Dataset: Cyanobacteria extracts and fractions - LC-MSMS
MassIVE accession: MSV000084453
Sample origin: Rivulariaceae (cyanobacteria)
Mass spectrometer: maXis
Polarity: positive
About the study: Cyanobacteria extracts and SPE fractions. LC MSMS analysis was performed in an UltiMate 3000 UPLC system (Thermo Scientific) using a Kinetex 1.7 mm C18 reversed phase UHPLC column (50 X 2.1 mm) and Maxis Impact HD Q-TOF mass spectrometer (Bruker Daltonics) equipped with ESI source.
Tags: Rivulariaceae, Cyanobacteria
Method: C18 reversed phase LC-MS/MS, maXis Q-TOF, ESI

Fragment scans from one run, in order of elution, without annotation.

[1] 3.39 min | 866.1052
Tall, over 40%: m/z 245.063
Medium, 10 to 40%: m/z 246.067, 644.016
Short, up to 10%: m/z 263.075

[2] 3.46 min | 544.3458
Tall, over 40%: m/z 544.346
Medium, 10 to 40%: m/z 512.319
Short, up to 10%: m/z 100.079, 137.033, 144.076, 203.160, 236.131, 277.166, 513.321, 514.321

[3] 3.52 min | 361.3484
Tall, over 40%: m/z 95.053, 361.345
Medium, 10 to 40%: m/z 72.044, 93.038, 105.037, 107.055, 109.071, 115.056, 121.071, 123.088, 135.091, 149.105, 177.140, 273.244
Short, up to 10%: m/z 96.056, 116.041, 147.091, 161.105

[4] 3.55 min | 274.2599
Tall, over 40%: m/z 274.260
Medium, 10 to 40%: m/z 256.248
Short, up to 10%: m/z 84.925, 88.043, 102.059, 102.938, 106.055, 155.013, 158.905, 174.880, 212.221, 230.225, 257.248

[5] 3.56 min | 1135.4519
Tall, over 40%: m/z 478.129, 480.126, 1035.489, 1036.486, 1037.484, 1038.479
Medium, 10 to 40%: m/z 209.110, 244.002, 481.137, 1039.488, 1053.487, 1055.490
Short, up to 10%: m/z 192.084, 210.115, 427.251, 558.354, 644.008, 1054.504

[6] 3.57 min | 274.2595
Tall, over 40%: m/z 274.259
Medium, 10 to 40%: m/z 256.248
Short, up to 10%: m/z 70.029, 88.041, 102.060, 106.057, 133.068, 174.876, 214.897, 230.229, 257.251

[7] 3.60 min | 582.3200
Tall, over 40%: m/z 140.080, 150.067, 168.079, 334.165
Medium, 10 to 40%: m/z 186.090, 197.111, 224.089, 251.120, 261.114, 292.152, 309.168, 335.175, 419.264, 447.254, 485.260, 558.009
Short, up to 10%: m/z 70.029, 151.067

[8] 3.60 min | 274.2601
Tall, over 40%: m/z 274.259
Medium, 10 to 40%: m/z 88.043, 116.041, 256.249
Short, up to 10%: m/z 70.027, 84.927, 99.956, 102.061, 106.055, 109.072, 148.986, 194.920, 212.222, 217.984, 230.234, 257.229, 258.225, 272.244

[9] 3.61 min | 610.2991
Tall, over 40%: m/z 517.745
Medium, 10 to 40%: m/z 355.060, 518.246, 518.746, 610.300
Short, up to 10%: m/z 150.065, 356.056, 418.993, 452.197

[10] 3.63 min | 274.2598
Tall, over 40%: m/z 274.259
Medium, 10 to 40%: m/z 256.246
Short, up to 10%: m/z 84.925, 85.065, 88.043, 99.956, 102.060, 106.055, 116.040, 130.976, 140.895, 158.906, 170.933, 176.917, 194.919, 228.943, 257.254, 272.249

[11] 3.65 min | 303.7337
Tall, over 40%: m/z 100.080, 146.092
Medium, 10 to 40%: m/z 105.039, 133.074, 175.126
Short, up to 10%: m/z 91.021, 95.052, 107.055, 119.056, 137.071, 147.094, 192.152

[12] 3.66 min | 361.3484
Tall, over 40%: m/z 191.159
Medium, 10 to 40%: m/z 72.044, 81.035, 95.053, 107.055, 109.071, 121.073, 123.087, 135.091, 147.090, 149.107, 163.126, 177.142, 192.163, 203.159, 217.177, 273.245, 361.347
